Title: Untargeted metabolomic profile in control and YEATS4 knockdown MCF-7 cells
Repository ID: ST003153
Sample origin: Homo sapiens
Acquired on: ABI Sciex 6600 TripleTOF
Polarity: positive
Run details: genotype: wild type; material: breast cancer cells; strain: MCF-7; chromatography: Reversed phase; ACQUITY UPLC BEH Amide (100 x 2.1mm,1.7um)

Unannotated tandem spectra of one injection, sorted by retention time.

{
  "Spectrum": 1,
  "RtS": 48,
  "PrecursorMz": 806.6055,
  "peaks": [[184.0795, 490], [782.6041, 84], [806.6026, 1000]]
}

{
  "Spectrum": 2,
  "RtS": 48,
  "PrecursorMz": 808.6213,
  "peaks": [[184.0795, 605], [806.6026, 96], [808.6155, 1000]]
}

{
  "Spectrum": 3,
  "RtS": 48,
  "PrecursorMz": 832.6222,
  "peaks": [[184.0795, 434], [808.6235, 289], [832.6213, 1000]]
}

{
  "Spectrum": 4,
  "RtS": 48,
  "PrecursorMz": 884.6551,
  "peaks": [[184.0776, 302], [862.6692, 482], [884.6516, 1000]]
}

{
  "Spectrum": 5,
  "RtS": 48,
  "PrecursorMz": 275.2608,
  "peaks": [[41.0388, 33], [43.0563, 135], [44.0515, 49], [57.0724, 258], [58.0748, 86], [70.0667, 429], [71.0868, 83], [72.0904, 48], [85.1029, 42], [88.0780, 1000], [89.0819, 240], [102.0946, 187], [103.0967, 71], [106.0905, 677], [107.0931, 172], [230.2589, 34], [231.2602, 72], [256.2748, 286], [257.2769, 866]]
}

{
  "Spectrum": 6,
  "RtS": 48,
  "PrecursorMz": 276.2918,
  "peaks": [[41.0388, 11], [43.0563, 40], [44.0506, 13], [57.0703, 74], [58.0737, 43], [70.0667, 108], [71.0691, 44], [72.0904, 29], [85.1029, 14], [86.1081, 11], [88.0793, 166], [89.0832, 76], [90.0822, 24], [102.0946, 48], [103.0967, 27], [104.0995, 11], [106.0876, 120], [107.0917, 69], [108.0946, 48], [213.2517, 5], [214.2523, 7], [231.2602, 21], [232.2657, 17], [256.2748, 18], [257.2769, 135], [258.2787, 129], [276.2919, 1000]]
}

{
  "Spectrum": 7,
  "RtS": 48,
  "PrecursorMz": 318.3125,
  "peaks": [[70.0667, 51], [88.0767, 129], [102.0932, 69], [256.2748, 1000], [276.2896, 62], [300.3017, 46], [318.3131, 678]]
}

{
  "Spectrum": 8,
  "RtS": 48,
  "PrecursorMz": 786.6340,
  "peaks": [[184.0795, 541], [780.5885, 180], [786.6312, 1000]]
}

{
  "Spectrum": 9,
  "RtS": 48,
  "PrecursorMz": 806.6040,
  "peaks": [[184.0814, 537], [804.5922, 43], [806.6026, 1000]]
}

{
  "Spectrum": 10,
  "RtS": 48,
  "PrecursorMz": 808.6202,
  "peaks": [[184.0795, 530], [806.6026, 112], [808.6195, 1000]]
}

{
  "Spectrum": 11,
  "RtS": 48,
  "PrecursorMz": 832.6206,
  "peaks": [[184.0795, 462], [808.6155, 485], [832.6172, 1000]]
}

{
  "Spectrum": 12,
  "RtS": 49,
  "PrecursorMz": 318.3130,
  "peaks": [[70.0667, 50], [88.0792, 148], [102.0945, 92], [256.2746, 1000], [300.3039, 53], [318.3155, 791]]
}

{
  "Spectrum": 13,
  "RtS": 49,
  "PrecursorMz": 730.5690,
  "peaks": [[184.0794, 1000], [256.2746, 94], [318.3129, 61], [730.5682, 805]]
}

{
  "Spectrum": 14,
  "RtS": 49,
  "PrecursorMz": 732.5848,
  "peaks": [[184.0794, 1000], [730.5645, 83], [732.5829, 932]]
}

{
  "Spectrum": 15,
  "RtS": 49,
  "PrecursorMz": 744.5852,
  "peaks": [[184.0794, 1000], [603.5524, 110], [732.5829, 445], [744.5832, 685]]
}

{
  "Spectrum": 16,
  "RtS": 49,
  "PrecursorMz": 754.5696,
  "peaks": [[184.0794, 784], [746.6017, 84], [754.5679, 1000]]
}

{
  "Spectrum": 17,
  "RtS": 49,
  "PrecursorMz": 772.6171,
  "peaks": [[184.0794, 565], [758.5997, 1000], [772.6142, 396]]
}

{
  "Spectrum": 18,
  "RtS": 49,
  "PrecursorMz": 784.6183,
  "peaks": [[184.0794, 654], [778.5711, 50], [784.6178, 1000]]
}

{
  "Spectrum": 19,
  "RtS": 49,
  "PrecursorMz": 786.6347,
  "peaks": [[184.0794, 584], [784.6178, 115], [786.6346, 1000]]
}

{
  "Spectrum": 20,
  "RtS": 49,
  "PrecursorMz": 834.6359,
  "peaks": [[184.0794, 493], [786.6307, 572], [834.6333, 1000]]
}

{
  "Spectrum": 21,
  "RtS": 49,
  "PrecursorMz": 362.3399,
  "peaks": [[70.0691, 40], [88.0779, 54], [132.1030, 67], [146.1200, 90], [238.2645, 27], [256.2746, 169], [300.3015, 847], [362.3439, 1000]]
}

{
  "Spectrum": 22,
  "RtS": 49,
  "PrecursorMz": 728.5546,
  "peaks": [[184.0794, 1000], [300.2990, 137], [362.3465, 144], [587.5193, 71], [728.5450, 745]]
}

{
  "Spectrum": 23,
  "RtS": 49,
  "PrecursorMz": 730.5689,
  "peaks": [[184.0794, 1000], [730.5645, 882]]
}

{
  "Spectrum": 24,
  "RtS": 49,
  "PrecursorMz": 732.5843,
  "peaks": [[184.0794, 1000], [730.5682, 82], [732.5829, 915]]
}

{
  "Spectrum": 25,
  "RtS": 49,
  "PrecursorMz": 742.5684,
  "peaks": [[184.0794, 460], [601.5412, 111], [732.5829, 1000], [742.5713, 46]]
}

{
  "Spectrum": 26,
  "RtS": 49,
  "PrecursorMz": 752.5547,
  "peaks": [[184.0794, 795], [603.5455, 37], [611.5230, 42], [693.4869, 45], [744.5832, 418], [752.5541, 1000]]
}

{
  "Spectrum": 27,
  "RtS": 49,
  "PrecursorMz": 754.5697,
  "peaks": [[184.0794, 740], [752.5502, 45], [754.5679, 1000]]
}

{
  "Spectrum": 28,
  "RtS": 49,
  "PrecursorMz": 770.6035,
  "peaks": [[184.0794, 649], [756.5844, 1000]]
}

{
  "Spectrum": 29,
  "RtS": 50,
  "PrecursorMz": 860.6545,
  "peaks": [[184.0813, 289], [782.5957, 1000], [860.6513, 179]]
}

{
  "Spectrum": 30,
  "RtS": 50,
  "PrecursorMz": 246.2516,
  "peaks": [[41.0442, 31], [42.0351, 31], [43.0554, 118], [44.0534, 63], [57.0713, 441], [58.9973, 31], [68.0510, 31], [69.0716, 31], [70.0656, 416], [71.0892, 115], [85.1029, 63], [88.0780, 1000], [102.0932, 200], [106.0905, 457], [136.0754, 31], [174.1198, 31], [184.2168, 31], [202.2234, 78], [228.2395, 405]]
}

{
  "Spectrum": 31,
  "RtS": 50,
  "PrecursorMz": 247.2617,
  "peaks": [[42.0342, 51], [43.0554, 153], [44.0571, 102], [55.0553, 102], [57.0713, 205], [62.0807, 51], [67.0369, 51], [70.0691, 153], [71.0868, 153], [74.0630, 51], [86.0624, 102], [86.9827, 51], [88.0780, 1000], [89.0885, 51], [102.0932, 102], [103.0996, 102], [106.0949, 256], [107.0917, 102], [109.9243, 51], [119.0333, 51], [126.0521, 51], [127.1178, 51], [136.0656, 372], [146.0606, 51], [149.1373, 51], [150.0638, 102], [228.2374, 256], [229.2513, 205]]
}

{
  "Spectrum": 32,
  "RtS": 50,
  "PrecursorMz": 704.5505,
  "peaks": [[184.0776, 1000], [704.5487, 527]]
}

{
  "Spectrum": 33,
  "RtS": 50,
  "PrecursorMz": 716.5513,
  "peaks": [[184.0795, 280], [575.5294, 1000], [704.5524, 70]]
}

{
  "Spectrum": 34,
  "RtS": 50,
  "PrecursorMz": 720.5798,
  "peaks": [[184.0795, 1000], [185.0762, 42], [575.5328, 245], [716.5551, 33], [720.5823, 583]]
}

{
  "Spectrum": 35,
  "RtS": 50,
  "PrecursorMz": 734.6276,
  "peaks": [[184.0795, 1000], [185.0819, 228], [186.0794, 71], [720.5899, 40]]
}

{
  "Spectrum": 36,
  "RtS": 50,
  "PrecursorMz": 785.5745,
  "peaks": [[184.0795, 1000], [185.0819, 118], [734.5817, 241]]
}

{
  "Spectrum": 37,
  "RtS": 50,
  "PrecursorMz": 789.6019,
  "peaks": [[184.0776, 449], [185.0781, 61], [186.0832, 35], [757.6057, 35], [785.6224, 1000]]
}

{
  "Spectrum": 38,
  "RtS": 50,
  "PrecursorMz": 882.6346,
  "peaks": [[77.9156, 34], [184.0795, 594], [186.0813, 34], [437.3207, 34], [501.2979, 34], [644.4174, 34], [759.6147, 34], [789.6296, 227], [882.6337, 1000]]
}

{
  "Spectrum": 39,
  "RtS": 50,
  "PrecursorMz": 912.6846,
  "peaks": [[134.0794, 20], [153.1508, 20], [158.0204, 20], [184.0814, 278], [185.0934, 20], [185.2196, 20], [218.1890, 20], [240.0642, 20], [272.2352, 20], [275.0482, 20], [288.1646, 20], [301.8062, 20], [308.7650, 20], [312.2916, 20], [349.4199, 20], [354.2254, 20], [357.2153, 20], [385.2853, 20], [393.8286, 20], [416.7605, 20], [420.9915, 20], [424.1896, 20], [428.3330, 20], [430.7943, 20], [616.2136, 41], [788.6111, 41], [882.6504, 256], [912.6924, 1000]]
}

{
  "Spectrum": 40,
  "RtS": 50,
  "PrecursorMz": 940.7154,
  "peaks": [[184.0776, 218], [185.0838, 109], [201.9157, 109], [254.7719, 109], [262.0461, 54], [265.0989, 54], [265.2980, 54], [273.1078, 54], [273.2146, 54], [276.0350, 54], [276.1797, 54], [282.2312, 54], [283.9645, 54], [292.2537, 54], [294.8470, 54], [299.2164, 54], [386.1796, 109], [465.4892, 54], [467.7904, 54], [473.4826, 54], [474.3974, 54], [477.1471, 54], [636.7097, 109], [736.6285, 109], [755.4835, 109], [839.4113, 109], [912.6754, 443], [940.7225, 1000]]
}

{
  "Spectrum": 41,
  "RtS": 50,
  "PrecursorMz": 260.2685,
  "peaks": [[49.9529, 250], [54.9542, 250], [57.0703, 250], [58.9984, 250], [70.0550, 250], [71.0856, 500], [74.0413, 250], [83.0886, 250], [87.0260, 250], [88.0780, 1000], [88.9029, 250], [102.0903, 250], [106.0876, 500], [108.0406, 250], [117.9334, 250], [167.1297, 250], [167.9464, 214], [168.1687, 214], [170.1006, 214], [171.0642, 214], [171.9532, 214], [172.1191, 214], [173.0182, 214], [174.0030, 214], [215.0615, 250], [226.0325, 250], [242.2685, 250], [260.2701, 1000]]
}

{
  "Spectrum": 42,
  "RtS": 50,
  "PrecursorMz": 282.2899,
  "peaks": [[56.0514, 333], [57.0713, 333], [60.0469, 333], [69.0716, 333], [70.0632, 333], [79.0748, 333], [83.0848, 667], [87.0470, 667], [88.0767, 333], [93.0745, 667], [95.0686, 333], [99.0812, 333], [107.0888, 333], [111.0559, 333], [117.0773, 333], [121.0891, 333], [129.0997, 333], [134.0957, 667], [136.0606, 333], [137.0690, 333], [149.0292, 667], [150.0345, 333], [152.1108, 333], [167.9974, 333], [223.9772, 1000], [226.0621, 333], [230.0521, 333], [233.0288, 333]]
}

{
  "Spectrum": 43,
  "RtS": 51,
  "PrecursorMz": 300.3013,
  "peaks": [[43.0554, 121], [55.0573, 182], [56.0535, 242], [57.0703, 182], [60.0447, 121], [67.0542, 303], [69.0727, 303], [70.0691, 182], [72.0451, 121], [79.0611, 121], [81.0706, 508], [82.0657, 121], [83.0873, 242], [84.0560, 121], [86.0637, 182], [89.0620, 121], [95.0851, 182], [96.0853, 121], [97.1019, 121], [98.1030, 61], [107.0873, 242], [110.1012, 182], [121.1076, 121], [123.1203, 121], [169.1360, 121], [252.2835, 726], [264.2781, 182], [282.2903, 1000]]
}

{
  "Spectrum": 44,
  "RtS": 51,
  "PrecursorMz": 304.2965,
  "peaks": [[48.9351, 164], [50.9682, 164], [55.0563, 164], [56.0525, 328], [57.0703, 820], [58.0641, 492], [60.0425, 164], [63.0098, 164], [70.0291, 164], [71.0916, 328], [74.0630, 328], [82.0109, 164], [85.1042, 656], [88.0780, 656], [93.0758, 164], [96.9912, 164], [102.0946, 164], [111.1196, 164], [113.0613, 328], [118.0891, 492], [122.0901, 328], [139.1169, 164], [168.9569, 164], [177.0771, 164], [256.2703, 1000], [282.2879, 328], [286.2901, 328], [304.2992, 820]]
}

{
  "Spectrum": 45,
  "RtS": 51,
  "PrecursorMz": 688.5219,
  "peaks": [[143.1000, 34], [153.0413, 34], [164.1183, 34], [172.8980, 34], [180.2310, 34], [184.0814, 135], [191.9938, 34], [213.8267, 34], [213.9850, 34], [228.0761, 34], [237.2159, 34], [238.7791, 34], [245.0656, 34], [256.2657, 34], [257.2408, 34], [265.2339, 34], [278.9191, 34], [285.2353, 34], [285.7743, 34], [287.0944, 34], [303.7576, 34], [304.2918, 34], [314.0424, 34], [355.8328, 34], [361.1359, 34], [365.2283, 34], [455.3420, 67], [547.4946, 1000]]
}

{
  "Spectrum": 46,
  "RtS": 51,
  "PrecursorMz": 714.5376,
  "peaks": [[184.0776, 206], [547.5110, 105], [551.5203, 53], [573.5049, 1000], [604.5060, 53], [714.5289, 154]]
}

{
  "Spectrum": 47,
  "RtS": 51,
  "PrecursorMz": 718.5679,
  "peaks": [[184.0795, 1000], [577.5406, 47], [718.5730, 630]]
}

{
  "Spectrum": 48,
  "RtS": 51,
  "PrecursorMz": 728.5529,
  "peaks": [[184.0776, 1000], [577.5439, 36], [587.5128, 36], [718.5541, 307], [728.5530, 488]]
}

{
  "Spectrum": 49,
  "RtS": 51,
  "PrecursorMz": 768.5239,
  "peaks": [[125.0081, 45], [184.0776, 1000], [587.5264, 45], [625.5706, 45], [626.5516, 45], [627.5511, 647], [709.5038, 96], [728.5530, 222]]
}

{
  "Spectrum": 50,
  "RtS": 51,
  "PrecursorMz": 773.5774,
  "peaks": [[184.0795, 1000], [185.0819, 151], [627.5475, 52], [768.5924, 109]]
}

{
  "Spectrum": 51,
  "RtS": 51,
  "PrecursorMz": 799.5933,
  "peaks": [[42.0279, 72], [153.9362, 36], [160.1475, 36], [166.1935, 36], [171.1249, 36], [184.0776, 627], [185.0876, 108], [188.9062, 36], [205.0008, 36], [230.8115, 36], [235.2481, 36], [246.1756, 36], [251.2399, 36], [269.2821, 36], [283.1859, 36], [284.1184, 36], [290.0452, 36], [298.3492, 36], [309.0540, 36], [314.8923, 72], [316.3204, 36], [425.4526, 36], [437.9381, 36], [451.3324, 36], [452.6530, 36], [457.4617, 36], [563.8930, 72], [773.6189, 1000]]
}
